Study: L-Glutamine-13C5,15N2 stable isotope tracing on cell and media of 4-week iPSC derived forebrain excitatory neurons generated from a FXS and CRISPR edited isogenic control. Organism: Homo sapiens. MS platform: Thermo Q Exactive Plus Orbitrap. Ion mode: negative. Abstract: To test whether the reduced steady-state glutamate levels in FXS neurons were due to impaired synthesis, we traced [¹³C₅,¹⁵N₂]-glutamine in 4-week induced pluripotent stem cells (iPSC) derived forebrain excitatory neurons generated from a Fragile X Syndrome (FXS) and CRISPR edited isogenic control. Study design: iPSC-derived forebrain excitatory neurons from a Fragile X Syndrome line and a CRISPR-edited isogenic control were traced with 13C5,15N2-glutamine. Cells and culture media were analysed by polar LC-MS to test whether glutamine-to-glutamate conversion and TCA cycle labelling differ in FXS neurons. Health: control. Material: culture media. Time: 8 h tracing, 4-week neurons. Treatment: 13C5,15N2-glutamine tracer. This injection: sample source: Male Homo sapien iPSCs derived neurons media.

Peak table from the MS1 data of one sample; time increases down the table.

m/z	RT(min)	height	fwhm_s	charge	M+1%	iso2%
98.023	0.20	8.9e5	39	-	-	-
99.019	0.20	8.3e5	7	-	-	-
86.023	0.20	8.1e5	20	-	-	-
138.066	0.20	6.3e5	16	-	-	-
117.020	0.20	2.7e5	4	-	-	-
73.016	0.20	1.9e5	23	-	-	-
134.046	0.23	3.4e5	63	-	-	-
121.051	0.28	1.0e6	22	-	-	-
80.964	0.28	7.4e5	35	-	-	-
99.019	0.28	6.5e5	34	-	-	-
107.043	0.30	7.2e5	22	-	-	-
117.020	0.30	1.5e5	9	-	-	-
136.051	0.74	5.8e5	7	-	-	-
91.029	0.96	9.0e5	6	-	-	-
122.035	0.96	3.8e5	18	-	-	-
114.018	0.96	2.1e5	9	-	-	-
91.029	1.06	7.0e5	9	-	-	-
114.018	1.06	2.1e5	10	-	-	-
91.029	1.25	5.0e5	9	-	-	-
75.007	1.27	3.5e5	6	-	-	-
116.927	1.27	2.9e5	15	-	-	-
132.056	1.30	6.7e5	7	-	-	-
80.964	1.30	4.1e5	13	-	-	-
112.984	1.32	3.5e5	7	-	-	-
75.007	1.42	3.5e5	7	-	-	-
123.055	1.59	3.8e5	16	-	-	-
80.964	1.59	3.6e5	12	-	-	-
114.018	1.59	1.8e5	10	-	-	-
225.089	1.59	1.4e5	3	-	-	-
166.053	1.74	1.1e6	89	-	-	-
91.029	1.74	8.3e5	15	-	-	-
172.062	1.74	1.7e5	15	-	-	-
114.018	1.83	2.5e5	16	-	-	-
885.552	1.91	1.0e6	10	1	55	-
887.566	1.91	7.1e5	10	1	49	25
810.531	1.91	6.3e5	10	1	46	-
838.562	1.91	4.8e5	12	1	50	-
812.546	1.91	4.6e5	12	1	45	18
788.546	1.91	3.3e5	13	1	45	-
883.536	1.91	3.0e5	10	1	63	-
760.515	1.91	2.7e5	13	1	43	-
786.531	1.91	2.6e5	10	1	49	-
836.546	1.91	2.5e5	10	1	49	-
840.576	1.91	2.5e5	10	1	39	-
859.536	1.91	2.3e5	10	1	66	-
404.761	1.91	1.8e5	9	2	54	-
418.777	1.91	1.7e5	7	2	45	-
485.283	1.91	2.3e5	10	1	33	-
326.188	1.91	2.0e5	12	1	12	-
297.153	1.93	9.5e5	10	1	16	1
766.540	1.93	8.2e5	20	1	53	-
748.530	1.93	4.7e5	19	1	48	-
764.525	1.93	3.3e5	9	1	47	-
317.140	1.93	2.8e5	10	1	25	-
279.161	1.93	2.4e5	12	-	-	-
255.222	1.93	1.6e5	11	-	-	-
776.562	1.93	1.5e5	19	1	42	-
778.578	1.93	1.4e5	30	1	64	-
239.060	1.95	1.0e6	14	-	-	-
750.546	1.95	5.9e5	23	1	48	-
223.028	1.95	5.6e5	16	-	-	-
313.079	1.95	5.3e5	13	-	-	-
722.515	1.95	4.6e5	17	1	42	-
724.530	1.95	2.6e5	19	-	-	-
716.525	1.95	2.4e5	27	1	43	-
269.249	1.95	2.1e5	15	-	-	-
740.526	1.95	1.8e5	20	-	-	-
149.009	1.95	1.6e5	17	-	-	-
297.047	1.95	1.5e5	14	-	-	-
738.510	1.95	1.5e5	16	1	48	-
166.040	1.95	1.4e5	17	-	-	-
447.135	1.96	3.4e5	9	1	23	-
269.132	1.96	3.4e5	9	1	17	-
253.217	1.96	2.8e5	29	1	16	58
297.244	1.96	2.5e5	12	1	21	-
536.506	1.96	1.7e5	13	1	39	-
844.572	1.98	3.0e5	17	1	45	-
239.202	1.98	2.7e5	10	1	21	-
742.541	1.98	2.6e5	24	-	-	-
714.510	1.98	2.3e5	19	-	-	-
870.588	1.98	2.2e5	19	1	60	-
753.565	1.98	1.7e5	30	1	37	-
868.573	1.98	1.6e5	16	1	49	-
240.059	1.98	1.5e5	13	-	-	-
848.603	1.98	1.5e5	30	-	-	-
241.217	1.98	8.4e5	13	-	-	-
790.525	2.00	5.5e5	17	1	53	-
269.213	2.00	4.5e5	10	1	25	-
239.129	2.00	2.9e5	16	1	16	-
816.541	2.00	2.3e5	16	1	47	-
646.455	2.00	1.4e5	18	-	-	-
225.186	2.01	1.6e5	11	1	9	-
818.557	2.03	8.1e5	19	1	49	-
794.554	2.03	6.4e5	26	1	43	-
846.588	2.03	3.9e5	23	1	56	-
673.482	2.03	3.5e5	25	1	46	18
236.096	2.03	3.5e5	8	1	10	-
248.080	2.03	3.1e5	10	-	-	-
842.556	2.03	3.0e5	16	1	54	-
251.166	2.03	2.2e5	10	1	7	-
195.138	2.03	2.2e5	16	-	-	-
309.171	2.03	1.6e5	13	1	13	-
299.259	2.03	1.6e5	10	1	28	-
380.154	2.03	1.6e5	9	1	22	-
336.328	2.03	1.4e5	10	1	26	-
271.228	2.03	4.1e5	9	1	16	-
645.451	2.03	4.0e5	17	-	-	-
671.467	2.03	3.4e5	19	1	48	-
213.186	2.05	7.4e5	11	1	14	-
197.154	2.05	3.8e5	13	-	-	-
244.138	2.05	3.3e5	8	-	-	-
233.155	2.05	2.6e5	13	-	-	-
385.166	2.05	1.8e5	10	1	24	-
643.436	2.05	1.6e5	16	1	45	-
249.150	2.06	1.1e6	10	1	14	-
269.140	2.06	9.4e5	10	1	15	-
318.117	2.06	4.5e5	10	1	19	-
336.128	2.06	2.2e5	9	1	26	-
237.150	2.07	8.0e5	11	1	17	-
207.139	2.07	5.6e5	14	1	17	-
265.108	2.07	5.0e5	10	1	16	-
752.561	2.07	3.4e5	30	-	-	-
283.155	2.07	3.1e5	11	1	14	-
251.129	2.08	2.0e5	16	1	20	-
401.161	2.08	1.9e5	10	-	-	-
185.154	2.10	8.2e5	13	1	14	-
112.984	2.10	4.1e5	257	-	-	-
183.138	2.10	1.8e5	17	-	-	-
700.530	2.10	1.6e5	32	-	-	-
223.134	2.10	1.6e5	17	1	9	-
468.129	2.10	9.2e5	9	1	19	4
370.170	2.10	1.5e5	9	1	23	-
209.154	2.12	8.3e5	10	1	17	-
161.060	2.12	4.4e5	14	1	11	-
199.133	2.12	2.4e5	23	-	-	-
267.160	2.12	2.2e5	12	1	10	-
417.156	2.15	3.6e5	11	1	30	-
763.562	2.15	2.9e5	22	-	-	-
329.191	2.15	2.3e5	7	1	22	-
236.078	2.15	2.0e5	7	-	-	-
225.149	2.15	1.9e5	14	1	21	-
169.123	2.15	1.7e5	22	-	-	-
616.472	2.15	1.6e5	21	-	-	-
219.102	2.15	1.5e5	16	-	-	-
188.111	2.15	1.4e5	10	-	-	-
237.113	2.17	2.9e5	10	1	18	-
213.149	2.17	2.2e5	16	-	-	-
225.089	2.17	2.1e5	6	-	-	-
235.134	2.17	2.1e5	16	-	-	-
214.073	2.17	2.1e5	6	-	-	-
119.024	2.17	1.8e5	6	-	-	-
191.057	2.17	1.4e5	6	-	-	-
155.107	2.19	6.4e5	14	-	-	-
117.033	2.19	2.5e5	11	-	-	-
221.082	2.19	2.4e5	10	-	-	-
74.006	2.19	2.2e5	9	-	-	-
667.191	2.20	1.7e5	7	1	41	10
177.091	2.22	8.5e5	19	1	11	-
119.049	2.22	2.6e5	22	-	-	-
227.092	2.22	1.9e5	20	-	-	-
113.060	2.22	1.4e5	40	-	-	-
99.044	2.22	1.4e5	39	-	-	-
155.070	2.24	2.5e5	24	-	-	-
193.086	2.24	2.3e5	22	-	-	-
177.055	2.24	1.6e5	22	-	-	-
556.326	2.25	1.9e5	10	1	30	-
172.062	2.27	3.4e5	13	-	-	-
135.055	2.27	2.5e5	10	-	-	-
213.089	2.27	2.4e5	7	-	-	-
190.073	2.27	2.3e5	7	-	-	-
156.056	2.27	1.5e5	11	-	-	-
225.089	2.27	2.3e5	4	-	-	-
228.089	2.27	1.5e5	6	-	-	-
82.028	2.29	1.2e6	9	-	-	-
120.056	2.29	1.2e6	10	-	-	-
148.051	2.29	1.2e6	6	-	-	-
131.035	2.29	1.1e6	6	-	-	-
105.045	2.29	1.0e6	7	-	-	-
134.035	2.29	1.0e6	7	-	-	-
171.067	2.29	9.9e5	7	-	-	-
130.040	2.29	9.8e5	11	-	-	-
92.024	2.29	9.7e5	6	-	-	-
150.066	2.29	9.1e5	6	-	-	-
118.040	2.29	9.1e5	7	-	-	-
157.051	2.29	8.9e5	7	-	-	-
159.067	2.29	7.9e5	6	-	-	-
133.051	2.29	7.3e5	7	-	-	-
107.024	2.29	6.7e5	7	-	-	-
186.078	2.29	6.3e5	7	-	-	-
147.067	2.29	6.1e5	6	-	-	-
99.019	2.29	5.9e5	17	-	-	-
124.051	2.29	5.6e5	7	-	-	-
114.018	2.29	5.5e5	6	-	-	-
162.066	2.29	5.2e5	7	-	-	-
175.062	2.29	5.0e5	7	-	-	-
137.035	2.29	4.6e5	6	-	-	-
144.056	2.29	4.5e5	7	-	-	-
189.078	2.29	4.5e5	6	-	-	-
95.024	2.29	4.4e5	9	-	-	-
108.019	2.29	4.3e5	6	-	-	-
138.066	2.29	4.2e5	7	-	-	-
90.008	2.29	4.2e5	7	-	-	-
146.071	2.29	4.1e5	16	-	-	-
93.008	2.29	4.0e5	6	-	-	-
125.035	2.29	3.9e5	6	-	-	-
149.046	2.29	3.5e5	6	-	-	-
173.046	2.29	3.3e5	7	-	-	-
97.039	2.29	3.2e5	27	-	-	-
96.055	2.29	3.2e5	7	-	-	-
146.035	2.29	3.1e5	7	-	-	-
108.055	2.29	3.0e5	7	-	-	-
187.062	2.29	3.0e5	7	-	-	-
160.051	2.29	3.0e5	7	-	-	-
185.082	2.29	2.8e5	27	-	-	-
116.024	2.29	2.7e5	6	-	-	-
133.040	2.29	2.7e5	13	-	-	-
165.077	2.29	2.6e5	7	-	-	-
161.082	2.29	2.5e5	6	-	-	-
164.046	2.29	2.4e5	6	-	-	-
210.078	2.29	2.4e5	16	-	-	-
152.046	2.29	2.4e5	4	-	-	-
123.019	2.29	2.3e5	7	-	-	-
183.067	2.29	2.2e5	7	-	-	-
150.030	2.29	2.1e5	6	-	-	-
216.089	2.29	2.0e5	13	-	-	-
212.094	2.29	2.0e5	7	-	-	-
138.030	2.29	2.0e5	6	-	-	-
203.093	2.29	2.0e5	7	-	-	-
98.035	2.29	1.6e5	6	-	-	-
239.105	2.29	1.5e5	4	-	-	-
158.046	2.29	1.5e5	7	-	-	-
140.045	2.29	1.5e5	7	-	-	-
237.089	2.29	1.5e5	4	-	-	-
162.078	2.29	1.5e5	6	-	-	-
117.018	2.29	1.4e5	46	-	-	-
147.084	2.31	2.2e5	17	-	-	-
415.140	2.36	1.9e5	7	1	30	-
185.118	2.36	1.5e5	22	-	-	-
237.124	2.39	1.0e6	10	1	13	-
301.121	2.39	4.4e5	7	1	17	-
163.076	2.39	3.9e5	19	-	-	-
285.127	2.39	2.9e5	4	1	18	-
127.075	2.39	2.9e5	13	-	-	-
201.113	2.39	2.1e5	14	-	-	-
259.119	2.39	1.6e5	7	-	-	-
447.130	2.39	1.6e5	7	1	29	-
141.091	2.39	1.6e5	20	-	-	-
556.235	2.39	3.6e5	5	1	45	15
524.208	2.39	2.9e5	5	1	38	11
526.166	2.39	2.5e5	4	1	29	-
171.102	2.41	4.4e5	13	-	-	-
149.060	2.41	3.7e5	10	-	-	-
215.092	2.41	2.6e5	9	-	-	-
187.097	2.41	2.3e5	10	-	-	-
366.215	2.41	1.8e5	6	-	-	-
199.097	2.41	1.7e5	12	-	-	-
145.086	2.41	1.4e5	12	-	-	-
166.053	2.43	1.1e6	39	-	-	-
93.033	2.43	5.7e5	357	1	8	-
118.903	2.43	4.7e5	20	-	-	-
116.906	2.43	4.2e5	22	-	-	-
157.086	2.43	2.6e5	35	-	-	-
163.039	2.43	2.5e5	19	-	-	-
182.045	2.43	2.1e5	12	-	-	-
134.006	2.43	2.1e5	23	-	-	-
162.893	2.43	1.8e5	19	-	-	-
160.896	2.43	1.5e5	20	-	-	-
120.900	2.43	1.5e5	20	-	-	-
283.119	2.44	1.1e6	16	-	-	-
454.112	2.44	2.9e5	11	1	26	8
159.084	2.46	1.7e5	14	-	-	-
420.070	2.46	1.4e5	11	1	12	-
299.114	2.46	2.4e5	20	-	-	-
75.007	2.48	4.2e5	123	-	-	-
151.076	2.48	2.1e5	19	-	-	-
284.122	2.48	1.7e5	16	-	-	-
169.097	2.51	4.2e5	36	-	-	-
192.066	2.53	3.3e5	25	-	-	-
213.963	2.53	3.0e5	17	-	-	-
172.991	2.63	2.4e5	20	-	-	-
190.054	2.68	6.6e5	42	-	-	-
204.089	2.68	1.4e5	68	-	-	-
171.011	2.70	3.0e5	23	-	-	-
98.948	2.92	3.6e5	12	-	-	-
115.039	2.92	3.5e5	44	-	-	-
134.046	2.92	2.1e5	107	-	-	-
196.062	2.99	1.6e5	45	-	-	-
116.927	3.04	1.8e5	103	-	-	-
225.089	3.06	2.4e5	3	-	-	-
191.057	3.06	1.7e5	68	-	-	-
237.089	3.06	1.5e5	3	1	6	-
158.035	3.06	1.4e5	36	-	-	-
126.935	3.11	5.3e5	35	-	-	-
171.067	3.14	9.5e5	41	-	-	-
146.071	3.14	4.2e5	41	-	-	-
144.056	3.14	4.0e5	41	-	-	-
172.062	3.14	3.2e5	38	-	-	-
213.089	3.14	2.6e5	38	-	-	-
119.024	3.14	2.4e5	44	-	-	-
133.040	3.14	2.3e5	41	-	-	-
135.011	3.14	2.2e5	32	-	-	-
216.089	3.14	2.2e5	36	-	-	-
108.038	3.14	2.1e5	45	-	-	-
214.073	3.14	1.7e5	38	-	-	-
200.094	3.14	1.7e5	41	-	-	-
188.057	3.14	1.4e5	36	-	-	-
187.062	3.16	2.8e5	38	-	-	-
190.073	3.16	2.0e5	45	-	-	-
156.056	3.16	1.6e5	36	-	-	-
123.019	3.23	1.8e5	47	-	-	-
176.038	3.28	2.6e5	38	-	-	-
204.981	3.31	2.4e5	16	-	-	-
99.008	3.31	1.6e5	45	-	-	-
158.046	3.31	1.6e5	38	-	-	-
133.051	3.33	7.5e5	42	-	-	-
122.035	3.33	5.3e5	44	-	-	-
93.008	3.33	2.9e5	31	-	-	-
149.046	3.33	2.8e5	38	-	-	-
202.073	3.33	2.5e5	36	-	-	-
116.024	3.33	2.1e5	38	-	-	-
164.082	3.33	1.9e5	36	-	-	-
135.030	3.33	1.6e5	38	-	-	-
120.056	3.35	1.0e6	45	1	6	-
105.045	3.35	9.9e5	41	1	7	58
131.035	3.35	9.9e5	38	-	-	-
118.040	3.35	9.8e5	39	1	5	-
130.040	3.35	9.3e5	39	-	-	-
121.051	3.35	8.6e5	44	-	-	-
157.051	3.35	8.4e5	39	-	-	-
123.055	3.35	8.0e5	47	-	-	-
163.062	3.35	6.3e5	44	-	-	-
159.067	3.35	5.9e5	45	-	-	-
186.078	3.35	5.8e5	41	1	10	7
198.078	3.35	4.2e5	41	-	-	-
189.078	3.35	3.7e5	39	-	-	-
173.082	3.35	3.3e5	42	-	-	-
177.077	3.35	3.0e5	41	-	-	-
146.035	3.35	2.7e5	45	-	-	-
160.051	3.35	2.7e5	41	-	-	-
165.077	3.35	2.6e5	38	-	-	-
210.078	3.35	2.3e5	39	-	-	-
184.062	3.35	2.3e5	44	-	-	-
135.055	3.35	2.1e5	45	-	-	-
161.082	3.35	2.1e5	39	-	-	-
201.078	3.35	2.0e5	38	-	-	-
117.055	3.35	1.9e5	42	-	-	-
119.060	3.35	1.9e5	38	-	-	-
110.043	3.35	1.8e5	44	-	-	-
212.094	3.35	1.7e5	38	-	-	-
158.071	3.35	1.6e5	39	-	-	-
191.093	3.35	1.6e5	38	-	-	-
174.078	3.35	1.5e5	39	-	-	-
120.019	3.35	1.4e5	38	-	-	-
136.051	3.38	7.6e5	44	1	7	-
80.964	3.38	4.2e5	122	-	-	-
134.071	3.38	2.3e5	44	-	-	-
166.061	3.38	1.6e5	45	-	-	-
135.067	3.38	1.5e5	39	-	-	-
166.053	3.40	1.2e6	112	-	-	-
81.044	3.40	5.9e5	44	-	-	-
82.040	3.40	5.6e5	45	-	-	-
111.055	3.40	3.7e5	44	-	-	-
110.035	3.40	3.7e5	45	-	-	-
108.019	3.40	3.0e5	45	-	-	-
138.030	3.40	1.6e5	44	-	-	-
94.003	3.40	1.5e5	22	-	-	-
162.959	3.45	2.1e5	96	-	-	-
265.050	3.52	2.3e5	34	1	10	-
87.044	3.55	1.1e6	38	-	-	-
191.082	3.57	3.3e5	39	-	-	-
203.001	3.57	1.6e5	16	-	-	-
114.018	3.60	2.0e5	7	-	-	-
162.022	3.65	5.5e5	9	-	-	-
166.050	3.77	2.3e5	23	-	-	-
86.023	3.86	6.7e5	16	-	-	-
138.030	3.86	5.2e5	19	-	-	-
225.089	3.86	5.0e5	6	-	-	-
117.020	3.86	4.8e5	4	-	-	-
135.067	3.86	4.1e5	19	-	-	-
237.089	3.86	3.6e5	3	-	-	-
127.050	3.86	3.1e5	20	-	-	-
230.104	3.86	3.0e5	3	-	-	-
239.105	3.86	2.9e5	3	-	-	-
243.100	3.86	2.8e5	3	-	-	-
242.105	3.86	2.5e5	3	-	-	-
115.014	3.86	2.4e5	10	-	-	-
232.084	3.86	2.0e5	3	-	-	-
230.068	3.86	2.0e5	3	-	-	-
257.116	3.86	1.8e5	3	-	-	-
227.105	3.86	1.7e5	4	-	-	-
141.066	3.86	1.7e5	20	-	-	-
137.071	3.86	1.7e5	22	-	-	-
267.100	3.86	1.6e5	3	-	-	-
123.030	3.86	1.6e5	17	-	-	-
269.116	3.86	1.6e5	3	-	-	-
253.084	3.86	1.5e5	3	-	-	-
220.084	3.86	1.5e5	3	-	-	-
109.003	3.86	1.5e5	10	-	-	-
151.070	3.86	1.5e5	16	-	-	-
222.078	3.86	1.4e5	19	-	-	-
